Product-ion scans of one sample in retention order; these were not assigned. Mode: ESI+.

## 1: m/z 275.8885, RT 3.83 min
252.8727, 1000; 234.8621, 553; 262.8683, 191; 275.8888, 71; 172.8617, 23; 231.8991, 23

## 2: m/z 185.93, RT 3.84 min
141.1387, 1000; 142.9426, 315; 132.9583, 304; 141.9712, 293; 113.9637, 220; 141.9587, 211; 160.9533, 209; 129.9712, 181; 159.9817, 155; 169.9774, 124; 118.9426, 115; 123.9606, 112; 167.9172, 95; 115.9555, 84; 162.8776, 79; 157.9660, 77; 114.9477, 66; 143.9344, 47; 141.9951, 47; 172.8620, 46; 185.9276, 43; 167.8833, 43; 87.9605, 43; 144.8669, 41; 133.9663, 37; 105.9713, 34; 143.9504, 30; 112.9558, 26; 105.9349, 25; 151.9674, 25; 143.9613, 23; 158.9336, 23; 173.9492, 21; 167.9742, 21; 172.8728, 21

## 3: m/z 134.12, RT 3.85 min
116.1070, 1000; 115.9395, 620; 72.0807, 498; 105.9551, 151; 115.9555, 149; 113.9637, 44; 87.9445, 33; 130.9665, 30; 105.9347, 25; 88.0756, 24; 89.9636, 23; 90.0799, 20; 90.9477, 20

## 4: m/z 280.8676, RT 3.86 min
280.8672, 1000; 262.8568, 985; 265.0198, 238; 260.8779, 136; 123.9454, 59; 105.9348, 59; 236.9718, 48; 278.8884, 41; 262.8847, 33; 277.8462, 31; 254.8693, 30; 91.9554, 24; 268.8405, 22; 119.9507, 21

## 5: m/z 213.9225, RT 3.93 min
172.8618, 1000; 195.9121, 847; 213.9227, 681; 190.8725, 649; 140.9508, 144; 200.8679, 138; 208.8829, 121; 183.9691, 94; 105.9348, 86; 169.8985, 74; 123.9454, 71; 172.9769, 66; 170.0024, 64; 187.9092, 62; 171.9931, 58; 141.9587, 55; 190.9873, 53; 186.9562, 52; 158.0269, 48; 185.9850, 43; 119.9509, 41; 91.9555, 34; 185.8930, 29; 120.0235, 26; 170.0261, 25; 158.9612, 25; 201.9340, 25; 113.9634, 24; 204.0906, 22; 127.9429, 22; 119.9744, 21; 186.9794, 20

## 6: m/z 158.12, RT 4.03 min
114.0914, 1000; 114.1107, 442; 140.1071, 265; 113.1074, 236; 100.0757, 185; 141.0911, 134; 113.9636, 95; 129.9713, 72; 132.9583, 72; 113.9839, 40; 105.9348, 37; 72.0807, 34; 105.9714, 30; 95.9691, 24; 90.9477, 24

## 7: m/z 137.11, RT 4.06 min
118.9353, 1000; 123.9454, 649; 105.9347, 631; 113.9636, 611; 137.1074, 420; 91.9556, 333; 108.9508, 276; 119.9507, 261; 91.9479, 235; 107.9502, 200; 130.9665, 189; 117.9350, 183; 120.0235, 169; 90.9477, 117; 121.9609, 112; 119.9743, 110; 120.0445, 77; 55.9344, 66; 122.9689, 64; 56.0342, 55; 119.9617, 49; 93.0568, 46; 73.0851, 44; 85.0924, 43; 104.0374, 42; 71.9299, 42

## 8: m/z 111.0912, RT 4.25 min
105.9348, 1000; 97.9482, 446; 65.9572, 394; 67.0235, 357

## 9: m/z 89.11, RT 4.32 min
72.0808, 1000; 87.0041, 164; 77.9988, 128; 82.9964, 57; 70.0654, 38; 68.0120, 24; 77.0011, 23; 64.0193, 21

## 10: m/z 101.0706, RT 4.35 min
60.0444, 1000; 83.0604, 596; 59.0604, 346; 72.9347, 83; 83.0492, 78; 74.0976, 66; 63.9514, 65; 77.0718, 48; 50.9361, 47

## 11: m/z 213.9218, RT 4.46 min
195.9122, 1000; 213.9228, 839; 195.9277, 351; 172.8619, 314; 158.0272, 285; 196.1333, 270; 196.9116, 234; 190.8725, 204; 168.1577, 116; 119.9741, 64; 195.9629, 59; 195.1130, 56; 140.9510, 53; 208.8834, 52; 196.0963, 33; 172.9772, 33; 170.8669, 33; 141.0002, 32; 200.8687, 31; 209.2344, 27; 73.9409, 26; 127.1309, 25; 119.9504, 25; 77.9309, 23; 189.0460, 22; 186.0410, 22; 130.0027, 21

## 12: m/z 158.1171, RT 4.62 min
114.0915, 1000; 100.0758, 142; 141.0912, 114; 140.1072, 88; 136.0059, 23; 72.0808, 21; 139.9795, 20

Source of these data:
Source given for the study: environmental samples
Mass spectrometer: LTQ Orbitrap Velos Pro
Material: stream water
Time: day 14
Microcosm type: abiotic
Setting: West Elk stream
Treatment: DBNPA biocide
Health: hydraulic fracturing unimpacted
Project: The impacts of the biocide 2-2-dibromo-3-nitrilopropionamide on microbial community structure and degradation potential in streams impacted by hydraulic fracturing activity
